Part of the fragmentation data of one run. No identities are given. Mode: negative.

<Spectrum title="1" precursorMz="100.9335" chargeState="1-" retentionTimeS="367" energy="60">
<x>100.9337 83.9309 73.0295 59.0138</x>
<rel_int>999 157 20 15</rel_int>
</Spectrum>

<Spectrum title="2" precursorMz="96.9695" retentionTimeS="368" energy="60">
<x>78.9591 96.9696</x>
<rel_int>999 89</rel_int>
</Spectrum>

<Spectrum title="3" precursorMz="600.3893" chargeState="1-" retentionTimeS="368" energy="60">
<x>564.4131 578.7734 96.9702 358.6776 237.9815 78.9589 60.0113</x>
<rel_int>999 764 753 668 639 578 456</rel_int>
</Spectrum>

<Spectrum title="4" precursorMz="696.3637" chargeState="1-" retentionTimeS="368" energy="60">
<x>100.9336 130.9442 115.9208 99.9259</x>
<rel_int>999 265 259 49</rel_int>
</Spectrum>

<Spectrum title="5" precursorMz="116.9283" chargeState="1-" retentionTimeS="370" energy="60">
<x>116.9286 99.9259 73.0295</x>
<rel_int>999 936 15</rel_int>
</Spectrum>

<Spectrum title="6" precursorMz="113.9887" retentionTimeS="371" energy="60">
<x>68.9958 69.9991 113.9889 68.0134</x>
<rel_int>999 946 50 11</rel_int>
</Spectrum>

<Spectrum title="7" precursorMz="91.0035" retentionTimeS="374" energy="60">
<x>67.9546 86.0741</x>
<rel_int>999 954</rel_int>
</Spectrum>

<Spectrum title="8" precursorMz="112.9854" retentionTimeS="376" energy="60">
<x>68.9958 112.9856</x>
<rel_int>999 24</rel_int>
</Spectrum>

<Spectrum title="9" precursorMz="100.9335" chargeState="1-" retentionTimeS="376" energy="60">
<x>100.9336 83.9309 73.0294 59.0138</x>
<rel_int>999 166 19 12</rel_int>
</Spectrum>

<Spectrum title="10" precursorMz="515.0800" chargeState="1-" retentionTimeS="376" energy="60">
<x>227.0352 447.0936 255.0301 284.0326 183.0450 285.0414 182.0376 227.0576 211.0405 68.9959 119.0500 219.0637 93.0344 112.9858 151.0026 301.0364 459.1278 185.0251 117.0344 83.0142</x>
<rel_int>999 739 722 465 237 152 116 61 57 54 47 43 41 41 34 33 33 33 31 24</rel_int>
</Spectrum>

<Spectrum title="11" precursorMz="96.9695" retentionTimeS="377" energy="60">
<x>78.9591 96.9696</x>
<rel_int>999 90</rel_int>
</Spectrum>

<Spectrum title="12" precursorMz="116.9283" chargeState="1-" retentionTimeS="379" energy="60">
<x>116.9286 99.9259 73.0295 100.9260</x>
<rel_int>999 895 10 10</rel_int>
</Spectrum>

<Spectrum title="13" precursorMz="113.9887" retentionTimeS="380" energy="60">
<x>68.9958 69.9991 113.9890</x>
<rel_int>999 948 42</rel_int>
</Spectrum>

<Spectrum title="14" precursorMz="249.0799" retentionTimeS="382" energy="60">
<x>68.9958 112.9857 154.9739 60.9872 249.0802 58.9915 169.1234 96.9602</x>
<rel_int>999 607 298 212 84 50 17 16</rel_int>
</Spectrum>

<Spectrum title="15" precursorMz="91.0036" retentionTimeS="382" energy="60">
<x>56.7390</x>
<rel_int>999</rel_int>
</Spectrum>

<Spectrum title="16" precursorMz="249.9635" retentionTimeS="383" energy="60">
<x>68.9958 112.9857 113.9889 69.9991 60.9871 155.9773 154.9739 58.9914 170.1266 96.9600 207.8129 170.0590 98.9812 93.9198</x>
<rel_int>999 390 345 323 284 210 204 54 31 20 14 13 12 11</rel_int>
</Spectrum>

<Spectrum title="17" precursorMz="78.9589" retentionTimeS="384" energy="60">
<x>78.9591 62.9641</x>
<rel_int>999 8</rel_int>
</Spectrum>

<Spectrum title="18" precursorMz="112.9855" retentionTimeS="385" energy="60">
<x>68.9958 112.9857</x>
<rel_int>999 23</rel_int>
</Spectrum>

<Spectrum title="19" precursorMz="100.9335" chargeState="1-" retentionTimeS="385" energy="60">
<x>100.9337 83.9309 73.0294 59.0137</x>
<rel_int>999 186 11 9</rel_int>
</Spectrum>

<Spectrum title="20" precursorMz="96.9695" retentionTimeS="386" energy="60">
<x>78.9591 96.9696</x>
<rel_int>999 85</rel_int>
</Spectrum>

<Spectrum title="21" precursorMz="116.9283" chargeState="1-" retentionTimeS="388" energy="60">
<x>116.9286 99.9259 73.0294 100.9260</x>
<rel_int>999 907 11 10</rel_int>
</Spectrum>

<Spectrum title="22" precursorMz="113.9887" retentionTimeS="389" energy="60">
<x>68.9958 69.9991 113.9890</x>
<rel_int>999 983 48</rel_int>
</Spectrum>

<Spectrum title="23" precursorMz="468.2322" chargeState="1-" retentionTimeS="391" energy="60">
<x>68.9958 112.9857</x>
<rel_int>999 376</rel_int>
</Spectrum>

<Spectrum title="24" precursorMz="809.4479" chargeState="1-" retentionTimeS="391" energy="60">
<x>100.9337 130.9442 115.9207 99.9259</x>
<rel_int>999 275 274 42</rel_int>
</Spectrum>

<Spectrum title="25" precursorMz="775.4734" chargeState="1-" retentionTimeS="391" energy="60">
<x>78.9591 96.9697</x>
<rel_int>999 802</rel_int>
</Spectrum>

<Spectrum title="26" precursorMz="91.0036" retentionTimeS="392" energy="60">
<x>84.3063 80.7861 63.8058 86.7015 88.2691</x>
<rel_int>999 901 851 844 816</rel_int>
</Spectrum>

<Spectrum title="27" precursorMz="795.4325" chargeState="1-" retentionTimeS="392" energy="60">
<x>116.9286 99.9259 117.9286</x>
<rel_int>999 241 10</rel_int>
</Spectrum>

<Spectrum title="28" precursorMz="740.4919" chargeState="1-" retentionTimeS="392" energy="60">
<x>61.9884 60.5646</x>
<rel_int>999 16</rel_int>
</Spectrum>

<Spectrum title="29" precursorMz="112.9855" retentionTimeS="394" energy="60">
<x>68.9958 112.9857</x>
<rel_int>999 25</rel_int>
</Spectrum>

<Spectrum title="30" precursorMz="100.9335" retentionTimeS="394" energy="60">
<x>100.9337 83.9309 73.0294 59.0138</x>
<rel_int>999 190 17 11</rel_int>
</Spectrum>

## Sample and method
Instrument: Thermo Q Exactive Orbitrap
Method: negative mode
Run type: pooled QC
Sample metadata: chromatography: Reversed phase; ACQUITY UPLC BEH C18 (100 x 2.1mm,1.7um); material: Plant
Study: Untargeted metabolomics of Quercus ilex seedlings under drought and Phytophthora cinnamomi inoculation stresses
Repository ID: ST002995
